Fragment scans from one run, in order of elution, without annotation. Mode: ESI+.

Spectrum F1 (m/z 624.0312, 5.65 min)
MZ;I(rel) [%]
393.969;2
455.985;2
475.990;3
477.988;5
540.004;11
558.014;3
622.029;100

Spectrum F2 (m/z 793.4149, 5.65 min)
MZ;I(rel) [%]
126.021;9
208.062;9
227.141;10
319.242;9
337.249;39
338.253;11
462.266;100
463.268;36
464.269;13
480.278;16
481.278;15
500.211;45
501.216;15
502.259;8
518.219;13
538.278;21
554.245;19
560.265;8

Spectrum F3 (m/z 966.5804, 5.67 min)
MZ;I(rel) [%]
200.102;42
201.119;33
244.165;80
296.193;74
314.207;100
337.252;36
342.178;48
357.247;72
385.238;78
462.266;76
463.265;33
481.279;43
495.285;49
513.294;35
526.289;62
726.410;52
839.495;37
966.583;67

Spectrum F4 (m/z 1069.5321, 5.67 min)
MZ;I(rel) [%]
337.249;28
462.265;73
463.269;24
480.268;29
500.211;100
518.221;36
538.276;19
554.243;72
555.249;24
961.471;34
962.462;29
979.473;26
1015.492;27
1033.511;43
1034.514;39
1051.530;35
1052.516;25
1069.525;21

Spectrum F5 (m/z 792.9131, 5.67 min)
MZ;I(rel) [%]
126.021;10
241.196;8
319.241;12
337.250;36
462.264;100
463.268;36
464.269;10
480.273;26
481.279;7
498.288;11
500.211;47
501.213;14
502.218;8
502.252;9
518.221;11
538.279;15
554.244;19
560.261;7

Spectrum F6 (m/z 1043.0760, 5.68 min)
MZ;I(rel) [%]
337.250;14
413.263;8
462.264;100
463.268;30
464.268;6
480.276;51
481.279;15
498.285;29
499.286;17
502.259;7
516.295;13
517.295;11
520.265;20
538.277;67
539.279;22
540.280;7
1031.579;14
1032.586;10

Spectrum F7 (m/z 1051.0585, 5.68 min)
MZ;I(rel) [%]
337.250;21
413.268;11
462.265;100
463.268;30
464.264;13
480.275;48
481.279;12
498.286;24
499.286;9
500.214;11
502.253;11
516.295;11
517.296;7
520.269;20
538.277;80
539.279;21
1031.599;8
1035.518;7

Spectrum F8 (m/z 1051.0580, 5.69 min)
MZ;I(rel) [%]
337.250;20
338.250;9
413.264;7
462.264;100
463.267;33
464.264;10
480.276;41
481.278;13
498.287;26
499.289;10
500.211;10
502.256;9
516.293;8
520.268;28
538.278;73
539.283;19
1032.573;7
1033.503;11

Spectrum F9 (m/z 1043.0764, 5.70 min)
MZ;I(rel) [%]
337.250;25
338.254;12
413.262;12
462.265;100
463.267;28
464.268;13
480.275;60
481.279;14
498.286;40
499.290;11
502.259;10
516.296;19
520.268;20
538.277;79
539.280;31
540.275;11
1031.579;13
1032.598;10

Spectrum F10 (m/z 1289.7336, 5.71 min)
MZ;I(rel) [%]
337.249;13
338.254;5
462.266;100
463.271;33
464.267;10
480.276;64
481.282;20
482.278;9
498.286;49
499.291;21
500.291;6
516.295;27
517.299;10
538.275;8
1031.582;36
1032.590;22
1033.581;10
1034.576;5

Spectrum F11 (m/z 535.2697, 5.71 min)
MZ;I(rel) [%]
126.022;15
148.003;57
208.062;13
213.159;11
319.237;18
337.250;52
338.254;19
359.232;12
395.255;26
413.263;27
462.264;100
463.268;40
484.245;56
500.209;54
501.215;12
502.257;26
518.219;20
520.265;23

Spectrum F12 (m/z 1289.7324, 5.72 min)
MZ;I(rel) [%]
337.249;16
462.265;100
463.268;39
464.265;12
480.274;60
481.276;24
482.276;10
498.285;80
499.290;15
500.289;11
516.296;43
517.298;15
538.274;10
1031.588;47
1032.588;32
1033.588;20
1034.583;9
1053.568;5

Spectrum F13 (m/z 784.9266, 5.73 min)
MZ;I(rel) [%]
148.002;8
337.249;20
338.255;8
395.255;8
413.261;11
462.265;100
463.269;25
464.270;8
480.275;19
481.279;8
484.248;16
498.285;12
502.256;16
520.270;22
521.269;11
538.277;61
539.282;21
540.278;7

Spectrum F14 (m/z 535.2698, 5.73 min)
MZ;I(rel) [%]
126.022;13
148.003;53
208.061;12
227.141;13
319.239;15
337.250;41
338.252;16
395.254;28
413.263;22
462.265;100
463.269;28
480.273;11
484.245;36
500.212;32
501.216;12
502.256;30
518.221;20
520.266;22

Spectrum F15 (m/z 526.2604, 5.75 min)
MZ;I(rel) [%]
126.022;32
133.099;28
148.002;56
208.065;45
227.142;38
337.251;79
395.254;41
413.264;65
462.262;100
463.267;31
474.241;84
474.738;40
475.252;26
484.238;78
485.248;30
500.209;27
502.258;46
520.266;67

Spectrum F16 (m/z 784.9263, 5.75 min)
MZ;I(rel) [%]
148.004;11
208.064;10
319.239;11
337.249;23
395.252;12
413.262;17
462.263;100
463.268;52
464.267;11
480.275;21
484.248;14
498.281;10
500.215;10
502.257;25
520.265;33
521.269;10
538.278;62
539.277;28

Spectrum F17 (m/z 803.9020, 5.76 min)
MZ;I(rel) [%]
187.108;12
227.143;11
319.237;15
337.250;29
338.250;11
462.264;100
463.266;25
464.264;12
480.272;28
485.237;10
498.280;11
500.213;10
502.259;10
518.187;11
536.193;11
538.276;12
554.228;10
560.258;9

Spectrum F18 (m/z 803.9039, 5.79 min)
MZ;I(rel) [%]
129.101;8
319.242;10
337.252;25
338.252;9
462.264;100
463.267;28
464.268;11
480.274;15
498.286;8
500.206;8
516.186;10
519.193;7
534.195;14
536.188;12
536.234;9
538.273;9
552.203;7
560.259;13

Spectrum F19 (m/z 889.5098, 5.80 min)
MZ;I(rel) [%]
199.179;28
227.173;43
231.096;21
302.146;100
303.149;29
319.243;22
326.242;55
327.248;24
337.251;31
390.233;28
425.309;57
462.261;62
465.207;44
466.238;22
489.305;32
538.281;21
588.368;37
889.510;24

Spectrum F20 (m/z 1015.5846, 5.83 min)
MZ;I(rel) [%]
126.020;5
227.135;5
319.240;5
337.251;11
338.250;5
462.264;100
463.269;32
464.271;21
480.274;52
481.279;16
482.276;8
498.284;24
499.287;8
500.279;7
516.299;8
554.250;7
1013.571;4
1015.577;5

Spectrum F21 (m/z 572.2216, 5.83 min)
MZ;I(rel) [%]
101.069;16
126.019;17
132.106;16
157.132;17
229.116;19
272.160;16
355.271;28
516.184;100
517.186;42
525.275;16
534.195;69
535.198;31
536.217;31
552.209;35
553.216;16
554.243;75
555.247;52
570.215;26

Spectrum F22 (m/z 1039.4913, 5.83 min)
MZ;I(rel) [%]
337.248;24
413.265;14
462.264;100
463.270;43
464.280;14
480.275;40
481.281;19
487.313;14
498.284;36
502.260;14
516.295;15
520.268;14
538.278;64
539.282;23
1012.171;25
1012.490;27
1012.820;29
1013.500;21

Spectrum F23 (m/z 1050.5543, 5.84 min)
MZ;I(rel) [%]
337.254;17
413.268;18
462.264;85
463.267;38
464.267;14
480.275;54
481.274;16
498.289;31
500.208;20
502.254;16
516.299;18
518.213;11
520.269;29
538.276;100
539.281;27
554.247;15
925.004;12
1031.577;14

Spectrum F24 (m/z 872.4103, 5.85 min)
MZ;I(rel) [%]
127.086;28
143.116;31
173.126;25
175.086;29
175.115;25
203.084;53
246.092;23
260.104;96
337.250;57
345.191;73
346.199;25
373.191;23
462.264;100
502.253;24
554.245;24
564.317;23
793.373;45
872.415;38

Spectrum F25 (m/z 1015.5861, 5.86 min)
MZ;I(rel) [%]
129.103;4
216.094;5
227.180;5
228.150;4
319.242;4
337.251;19
462.264;100
463.268;24
464.272;12
465.272;6
480.276;30
481.284;15
482.281;6
498.287;20
499.288;9
516.293;9
517.297;4
520.267;4

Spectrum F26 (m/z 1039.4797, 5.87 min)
MZ;I(rel) [%]
337.249;59
462.266;98
463.270;35
464.271;39
480.274;46
481.278;20
498.281;28
499.288;21
502.255;20
503.259;22
504.268;25
520.268;42
538.278;100
539.286;28
555.240;20
1012.154;37
1012.836;26
1013.162;25

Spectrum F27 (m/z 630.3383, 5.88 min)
MZ;I(rel) [%]
110.070;63
120.080;61
129.102;51
147.111;43
185.163;100
212.096;36
217.133;37
218.151;52
229.097;41
235.101;42
325.184;52
342.183;38
343.196;40
398.215;39
414.172;55
418.262;46
470.253;35
529.206;69

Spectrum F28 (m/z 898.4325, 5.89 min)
MZ;I(rel) [%]
120.080;27
136.076;26
187.067;33
197.126;35
198.120;27
208.064;30
215.135;28
228.138;29
324.224;27
337.246;72
375.184;30
462.266;100
538.269;29
554.245;41
554.252;29
555.252;29
612.271;28
655.315;27

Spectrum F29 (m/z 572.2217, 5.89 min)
MZ;I(rel) [%]
143.119;12
159.094;19
185.162;12
337.246;16
338.259;17
355.261;42
373.273;14
500.145;12
516.186;100
517.182;39
518.190;23
519.182;13
534.195;34
536.227;13
554.241;65
555.243;26
556.225;36
570.216;22

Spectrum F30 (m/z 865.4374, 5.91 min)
MZ;I(rel) [%]
120.082;23
126.020;23
129.100;24
187.142;29
199.112;22
227.180;22
256.132;30
280.162;45
295.140;31
337.248;38
394.198;28
436.223;91
437.220;32
454.228;28
462.267;51
535.287;100
536.296;29
554.244;38

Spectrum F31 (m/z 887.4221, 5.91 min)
MZ;I(rel) [%]
120.079;8
129.103;8
136.082;12
187.109;14
229.158;7
300.184;8
302.153;8
319.227;7
337.244;14
462.266;25
463.269;9
554.236;8
555.253;9
593.278;9
632.305;7
714.038;9
740.351;8
887.421;100

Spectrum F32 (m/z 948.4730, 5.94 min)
MZ;I(rel) [%]
129.101;45
201.119;43
215.135;30
282.177;30
316.152;35
318.179;27
337.249;31
462.266;100
463.268;48
486.272;93
487.279;38
489.275;27
554.234;46
631.310;31
744.388;62
945.004;35
945.964;29
948.480;44

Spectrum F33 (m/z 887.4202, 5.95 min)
MZ;I(rel) [%]
159.094;16
175.072;12
205.093;13
217.126;15
263.082;14
299.175;12
334.168;12
337.252;13
382.190;13
425.235;14
462.267;29
501.214;15
554.239;22
627.829;12
715.387;12
741.345;15
847.414;12
887.424;100

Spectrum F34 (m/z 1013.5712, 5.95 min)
MZ;I(rel) [%]
229.152;7
337.253;17
338.255;8
442.290;6
462.266;100
463.264;30
464.280;23
480.275;40
481.277;20
482.281;9
484.242;6
496.311;7
498.285;58
499.288;6
501.295;6
516.294;19
517.302;6
554.238;13

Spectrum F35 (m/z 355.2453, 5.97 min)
MZ;I(rel) [%]
119.083;6
120.082;10
132.099;7
133.102;11
146.113;7
173.105;8
185.133;7
191.050;7
197.127;8
242.071;7
251.153;7
266.072;8
294.234;9
311.091;7
324.125;8
333.170;8
347.139;9
355.244;100

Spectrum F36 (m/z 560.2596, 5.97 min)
MZ;I(rel) [%]
102.057;14
121.103;13
173.128;10
207.998;10
223.999;12
242.008;11
245.083;11
337.250;22
381.151;11
504.211;11
506.225;17
524.238;25
525.239;11
536.234;13
554.245;24
557.250;13
558.235;20
560.262;100

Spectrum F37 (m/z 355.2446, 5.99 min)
MZ;I(rel) [%]
105.072;8
135.030;5
138.023;4
149.099;5
177.132;5
187.082;4
188.069;5
197.144;4
217.082;5
241.189;5
244.903;4
295.208;5
313.204;5
319.211;6
320.174;5
337.273;5
352.137;5
355.243;100

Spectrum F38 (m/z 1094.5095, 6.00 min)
MZ;I(rel) [%]
185.089;15
228.136;31
229.153;100
267.131;14
299.166;18
337.246;24
344.178;26
462.261;20
480.275;13
498.288;13
520.266;30
521.252;16
538.281;13
711.359;13
766.375;17
1091.516;22
1092.520;22
1094.512;25

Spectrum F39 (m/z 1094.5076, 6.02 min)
MZ;I(rel) [%]
129.101;16
209.088;19
226.119;18
228.135;35
229.154;100
318.169;19
337.250;41
344.177;31
413.212;19
462.264;45
463.269;17
480.273;26
498.284;18
554.230;23
560.254;18
995.513;18
1092.531;26
1094.494;24

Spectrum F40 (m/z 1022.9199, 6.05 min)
MZ;I(rel) [%]
159.092;86
315.121;51
329.160;52
333.138;51
337.252;52
358.154;43
429.186;34
462.268;89
463.264;70
471.197;51
498.286;42
538.275;34
542.233;100
543.247;36
554.251;42
705.307;69
780.271;45
798.356;51

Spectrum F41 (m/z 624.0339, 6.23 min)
MZ;I(rel) [%]
455.986;2
475.992;3
477.989;4
540.005;11
558.016;4
622.029;100
624.032;3

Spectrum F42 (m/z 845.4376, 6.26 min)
MZ;I(rel) [%]
120.081;37
129.101;43
136.077;31
173.129;32
185.162;35
213.085;39
219.133;100
229.101;38
242.150;33
312.156;37
328.189;35
330.163;31
347.190;57
462.261;40
470.238;42
688.369;55
741.356;31
835.933;36

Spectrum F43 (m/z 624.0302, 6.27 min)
MZ;I(rel) [%]
393.971;3
413.974;2
415.973;2
455.987;2
475.993;2
477.988;5
540.004;12
558.016;4
622.028;100
624.031;2

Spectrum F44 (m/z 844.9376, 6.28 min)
MZ;I(rel) [%]
110.071;48
129.103;46
185.164;66
201.125;37
219.134;100
229.098;67
230.113;35
242.148;67
312.156;37
328.187;48
329.179;77
330.175;45
347.192;40
470.242;46
501.254;36
688.367;83
741.354;42
786.388;35

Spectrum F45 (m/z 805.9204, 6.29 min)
MZ;I(rel) [%]
110.074;27
120.080;42
155.119;30
159.085;33
185.163;40
201.120;63
215.138;54
229.115;30
251.099;33
258.139;35
330.133;43
337.252;28
445.189;45
463.270;33
480.273;30
518.195;31
554.241;28
805.919;100

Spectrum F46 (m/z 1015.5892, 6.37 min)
MZ;I(rel) [%]
126.024;5
319.240;7
337.250;14
338.255;7
354.169;5
462.266;100
463.267;27
464.278;27
465.276;10
480.275;41
481.278;17
482.287;13
498.286;30
499.294;12
516.299;11
520.277;6
522.281;5
554.245;5

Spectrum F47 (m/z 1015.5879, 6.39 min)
MZ;I(rel) [%]
129.102;4
337.251;15
338.250;8
462.265;100
463.269;38
464.275;36
465.283;9
480.277;40
481.279;14
496.277;5
498.288;39
499.287;7
516.298;11
522.283;9
538.274;5
554.239;6
890.418;5
976.532;5

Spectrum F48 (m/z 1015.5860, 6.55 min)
MZ;I(rel) [%]
126.023;7
337.251;14
339.259;9
462.266;79
463.269;34
464.279;100
465.282;24
466.280;13
480.276;31
481.276;12
482.288;18
498.284;23
499.292;7
500.300;18
501.302;6
504.272;6
516.301;7
1015.582;6

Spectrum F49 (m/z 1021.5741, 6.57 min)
MZ;I(rel) [%]
136.076;10
195.112;10
397.271;17
462.265;11
463.268;11
464.278;53
465.289;21
481.289;9
482.285;14
486.266;15
500.294;14
504.275;27
505.271;9
522.283;100
523.288;26
538.282;12
539.288;10
554.243;9

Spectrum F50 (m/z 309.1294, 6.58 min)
MZ;I(rel) [%]
109.113;13
119.087;24
131.082;13
134.104;16
148.034;14
155.078;13
166.986;13
183.118;21
204.971;29
206.060;14
215.092;17
222.980;20
240.988;15
254.196;14
269.122;13
277.075;18
302.065;18
309.128;100

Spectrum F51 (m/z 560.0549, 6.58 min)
MZ;I(rel) [%]
86.101;38
129.102;100
136.077;62
157.133;35
169.130;38
185.127;38
201.120;90
227.176;38
230.123;35
231.101;37
392.186;39
464.284;90
504.262;40
518.296;35
522.268;39
526.268;41
538.244;40
558.240;50

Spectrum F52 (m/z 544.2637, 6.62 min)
MZ;I(rel) [%]
115.052;10
147.113;11
159.122;8
192.997;8
242.005;9
321.260;11
339.268;14
345.103;8
490.233;14
508.249;28
518.210;19
520.226;9
526.266;25
527.267;10
538.247;25
539.252;9
542.245;10
544.266;100

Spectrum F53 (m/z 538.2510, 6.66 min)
MZ;I(rel) [%]
121.098;5
148.003;30
360.234;5
395.251;10
396.253;7
413.263;18
484.249;11
485.252;9
486.250;7
502.233;21
503.237;6
504.250;5
506.226;5
520.242;45
521.246;11
522.243;5
536.232;9
538.250;100

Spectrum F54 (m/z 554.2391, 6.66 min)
MZ;I(rel) [%]
105.068;6
130.082;10
131.084;8
157.104;8
177.052;9
377.283;6
457.316;7
475.342;12
481.094;7
502.263;8
502.309;7
518.208;10
519.205;6
534.191;6
536.233;12
538.235;12
539.253;6
554.244;100

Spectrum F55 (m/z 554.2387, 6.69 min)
MZ;I(rel) [%]
121.065;11
133.096;9
155.084;8
159.080;10
164.037;10
253.196;8
331.185;10
475.338;11
476.362;9
502.300;11
517.194;8
518.196;12
519.205;8
520.255;12
536.227;20
537.239;19
538.254;22
554.247;100

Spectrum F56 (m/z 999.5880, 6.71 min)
MZ;I(rel) [%]
102.055;9
120.079;23
129.101;13
229.153;18
240.099;9
244.087;9
295.144;9
339.267;9
406.218;9
462.261;20
464.281;100
465.284;28
466.276;10
480.265;10
482.288;31
483.299;11
500.298;24
538.253;16

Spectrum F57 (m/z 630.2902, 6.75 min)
MZ;I(rel) [%]
173.127;13
185.129;14
197.127;15
215.054;11
217.080;13
464.279;10
514.211;11
520.233;10
536.236;10
538.246;100
539.250;33
540.258;16
554.264;14
555.248;10
556.254;38
557.258;12
559.249;11
595.293;12

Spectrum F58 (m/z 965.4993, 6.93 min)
MZ;I(rel) [%]
129.102;7
136.075;9
141.105;5
157.062;4
173.130;7
200.143;4
284.160;5
361.176;5
423.355;7
441.376;4
442.379;5
445.124;7
491.244;6
500.736;4
507.131;18
508.135;5
808.442;5
965.501;100

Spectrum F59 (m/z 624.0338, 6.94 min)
MZ;I(rel) [%]
393.969;3
455.985;3
475.991;3
477.987;5
540.005;14
558.016;4
622.028;100

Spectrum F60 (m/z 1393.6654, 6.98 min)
MZ;I(rel) [%]
129.103;34
133.059;43
229.082;24
244.092;63
245.095;25
246.109;75
357.138;100
358.141;27
470.218;84
541.290;24
554.246;26
571.263;23
612.309;24
682.308;30
737.393;36
965.483;24
1286.057;22
1393.656;27

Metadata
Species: Mus musculus
Acquired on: maXis
Preparation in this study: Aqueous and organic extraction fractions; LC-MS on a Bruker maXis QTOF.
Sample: extract: aqueous
Project: Mouse dataset
Tags: Mouse
Repository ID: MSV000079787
